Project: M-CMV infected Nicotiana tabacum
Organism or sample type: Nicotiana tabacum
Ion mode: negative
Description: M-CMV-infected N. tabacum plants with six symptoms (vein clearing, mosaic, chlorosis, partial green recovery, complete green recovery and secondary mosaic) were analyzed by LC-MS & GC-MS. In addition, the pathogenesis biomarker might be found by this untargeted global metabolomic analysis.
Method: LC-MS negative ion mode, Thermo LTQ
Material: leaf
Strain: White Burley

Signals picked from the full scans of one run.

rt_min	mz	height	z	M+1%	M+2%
5.00	787.5	8.3e2	-	-	-
5.00	547.4	7.4e2	-	-	-
5.00	614.4	6.8e2	-	-	-
5.00	749.4	5.9e2	-	-	-
5.01	833.5	1.8e3	-	-	-
5.01	852.5	1.6e3	1	56	-
5.01	583.5	1.4e3	-	-	-
5.01	424.3	1.2e3	-	-	-
5.01	417.3	1.0e3	-	-	-
5.01	326.4	8.2e2	-	-	-
5.01	664.5	7.9e2	-	-	-
5.01	646.6	7.4e2	-	-	-
5.01	322.3	6.2e2	-	-	-
5.02	364.9	1.7e3	-	-	-
5.02	808.5	1.5e3	1	43	-
5.03	250.3	5.2e3	-	-	-
5.03	445.3	4.8e3	1	22	-
5.03	144.2	2.5e3	-	-	-
5.03	651.5	2.0e3	-	-	-
5.03	401.2	1.9e3	1	40	-
5.03	665.2	1.5e3	-	-	-
5.03	729.4	1.0e3	-	-	-
5.03	642.7	1.0e3	-	-	-
5.03	685.4	9.6e2	-	-	-
5.03	681.2	9.1e2	-	-	-
5.03	810.4	8.5e2	-	-	-
5.03	585.4	7.9e2	-	-	-
5.03	517.2	7.3e2	-	-	-
5.03	916.6	6.5e2	-	-	-
5.03	896.2	6.5e2	-	-	-
5.03	110.1	6.3e2	-	-	-
5.03	416.2	6.1e2	-	-	-
5.04	428.7	5.5e3	-	-	-
5.04	707.3	4.8e3	1	35	-
5.04	937.3	3.8e3	-	-	-
5.04	385.2	2.8e3	-	-	-
5.04	221.3	2.7e3	-	-	-
5.04	235.2	2.4e3	-	-	-
5.04	474.7	2.2e3	-	-	-
5.04	672.4	1.4e3	-	-	-
5.04	653.4	1.4e3	1	50	-
5.04	469.4	1.2e3	1	39	-
5.04	895.7	1.0e3	-	-	-
5.04	695.7	8.6e2	-	-	-
5.04	953.4	8.5e2	-	-	-
5.04	718.8	8.2e2	-	-	-
5.04	797.9	8.1e2	-	-	-
5.04	457.4	8.0e2	-	-	-
5.04	908.4	6.7e2	-	-	-
5.04	442.6	6.2e2	-	-	-
5.04	429.0	4.0e3	1	47	-
5.04	603.4	3.1e3	-	-	-
5.04	413.2	2.2e3	-	-	-
5.04	239.0	1.9e3	-	-	-
5.04	421.1	1.5e3	-	-	-
5.04	427.3	1.4e3	-	-	-
5.04	605.5	1.3e3	-	-	-
5.04	382.4	1.1e3	-	-	-
5.04	742.5	1.0e3	-	-	-
5.04	768.6	8.5e2	-	-	-
5.05	629.4	4.3e3	1	35	-
5.05	854.6	1.4e3	1	61	-
5.05	790.6	9.1e2	-	-	-
5.05	883.4	7.8e2	-	-	-
5.06	280.3	2.3e3	-	-	-
5.06	499.3	1.6e3	-	-	-
5.06	884.4	1.5e3	-	-	-
5.06	688.5	1.1e3	-	-	-
5.06	675.3	9.2e2	-	-	-
5.06	725.5	8.2e2	-	-	-
5.06	432.4	7.6e2	-	-	-
5.06	412.3	7.3e2	-	-	-
5.06	762.4	6.9e2	-	-	-
5.06	589.1	6.4e2	-	-	-
5.06	286.4	6.4e2	-	-	-
5.07	523.3	2.7e3	1	31	-
5.07	247.2	2.3e3	-	-	-
5.07	870.4	2.1e3	-	-	-
5.07	772.6	1.4e3	-	-	-
5.07	363.2	1.0e3	-	-	-
5.07	561.5	1.0e3	-	-	-
5.07	493.5	9.7e2	-	-	-
5.07	388.6	9.6e2	-	-	-
5.07	769.6	9.4e2	-	-	-
5.07	770.7	8.1e2	-	-	-
5.07	730.5	7.8e2	-	-	-
5.07	481.3	7.7e2	-	-	-
5.08	409.0	4.4e3	1	29	-
5.08	482.3	1.7e3	-	-	-
5.08	98.2	1.0e3	-	-	-
5.08	812.4	9.5e2	-	-	-
5.08	266.5	8.7e2	-	-	-
5.09	88.1	1.9e3	-	-	-
5.09	930.2	1.6e3	1	76	-
5.09	160.2	1.5e3	-	-	-
5.09	595.3	8.4e2	-	-	-
5.09	628.4	7.6e2	-	-	-
5.09	731.4	6.5e2	-	-	-
5.09	267.3	5.1e3	1	21	-
5.09	697.3	4.9e3	-	-	-
5.09	437.3	2.9e3	-	-	-
5.09	689.4	2.2e3	-	-	-
5.09	152.1	1.8e3	-	-	-
5.09	120.1	1.5e3	-	-	-
5.09	509.3	1.1e3	-	-	-
5.09	796.9	9.3e2	-	-	-
5.09	176.3	8.8e2	-	-	-
5.09	813.5	8.1e2	-	-	-
5.09	378.4	7.9e2	-	-	-
5.09	513.3	7.9e2	-	-	-
5.09	657.5	7.8e2	-	-	-
5.10	791.6	4.8e3	1	47	-
5.10	501.3	3.7e3	-	-	-
5.10	357.2	1.5e3	-	-	-
5.10	837.5	1.4e3	1	64	-
5.10	779.5	1.3e3	-	-	-
5.10	408.3	1.2e3	-	-	-
5.10	674.6	1.1e3	-	-	-
5.10	340.4	1.1e3	-	-	-
5.10	435.3	9.4e2	-	-	-
5.10	512.4	8.6e2	-	-	-
5.10	611.5	7.6e2	-	-	-
5.10	419.4	6.8e2	-	-	-
5.10	462.3	6.1e2	-	-	-
5.11	545.3	3.7e3	1	37	25
5.11	367.3	3.4e3	1	28	-
5.11	426.3	2.2e3	-	-	-
5.11	645.5	1.7e3	-	-	-
5.11	440.5	1.1e3	-	-	-
5.11	856.5	9.3e2	-	-	-
5.11	350.4	9.2e2	-	-	-
5.11	893.9	8.8e2	-	-	-
5.11	578.5	8.8e2	-	-	-
5.11	803.8	7.8e2	-	-	-
5.11	487.4	6.9e2	-	-	-
5.11	882.7	6.8e2	-	-	-
5.11	577.4	6.6e2	-	-	-
5.12	194.1	5.2e3	1	22	-
5.12	322.3	3.1e3	-	-	-
5.12	757.5	2.2e3	1	48	-
5.12	683.4	1.2e3	-	-	-
5.12	623.2	1.2e3	-	-	-
5.12	224.4	1.1e3	-	-	-
5.12	754.5	7.3e2	-	-	-
5.13	323.3	3.0e3	-	-	-
5.13	399.2	1.9e3	-	-	-
5.13	377.2	1.8e3	-	-	-
5.13	237.2	1.7e3	-	-	-
5.13	324.3	1.6e3	-	-	-
5.13	951.8	1.3e3	-	-	-
5.13	358.4	1.3e3	-	-	-
5.13	648.9	9.6e2	-	-	-
5.13	737.3	9.6e2	-	-	-
5.13	953.9	9.6e2	-	-	-
5.13	583.5	9.6e2	-	-	-
5.13	502.4	8.8e2	-	-	-
5.13	624.5	8.0e2	-	-	-
5.13	740.4	7.9e2	-	-	-
5.13	479.3	6.8e2	-	-	-
5.13	912.8	2.4e3	-	-	-
5.13	497.4	2.1e3	-	-	-
5.13	206.3	2.1e3	-	-	-
5.13	530.4	1.3e3	-	-	-
5.13	462.6	9.7e2	-	-	-
5.13	386.3	8.4e2	-	-	-
5.13	240.2	6.0e2	-	-	-
5.14	111.1	2.2e3	-	-	-
5.14	655.5	1.7e3	1	49	-
5.14	857.1	1.2e3	-	-	-
5.14	721.3	9.4e2	-	-	-
5.14	840.7	7.2e2	-	-	-
5.14	535.4	5.9e2	-	-	-
5.15	288.3	3.2e3	1	29	-
5.15	342.4	2.0e3	-	-	-
5.15	663.3	1.5e3	-	-	-
5.15	931.0	1.4e3	-	-	-
5.15	701.5	1.3e3	-	-	-
5.15	272.4	1.2e3	-	-	-
5.15	376.3	8.3e2	-	-	-
5.15	724.8	8.2e2	-	-	-
5.15	561.6	7.6e2	-	-	-
5.15	716.3	6.8e2	-	-	-
5.15	703.4	6.4e2	-	-	-
5.16	537.2	3.8e3	-	-	-
5.16	443.3	3.0e3	1	30	-
5.16	627.4	2.4e3	1	64	-
5.16	643.4	1.8e3	-	-	-
5.16	760.2	1.6e3	-	-	-
5.16	273.3	1.5e3	-	-	-
5.16	755.6	8.6e2	-	-	-
5.16	597.5	7.9e2	-	-	-
5.16	261.3	7.5e2	-	-	-
5.16	585.3	7.3e2	-	-	-
5.17	922.6	3.5e3	-	-	-
5.17	753.6	1.2e3	-	-	-
5.17	842.4	1.1e3	-	-	-
5.17	630.5	1.0e3	-	-	-
5.17	212.2	9.3e2	-	-	-
5.17	641.4	8.2e2	-	-	-
5.17	765.5	6.5e2	-	-	-
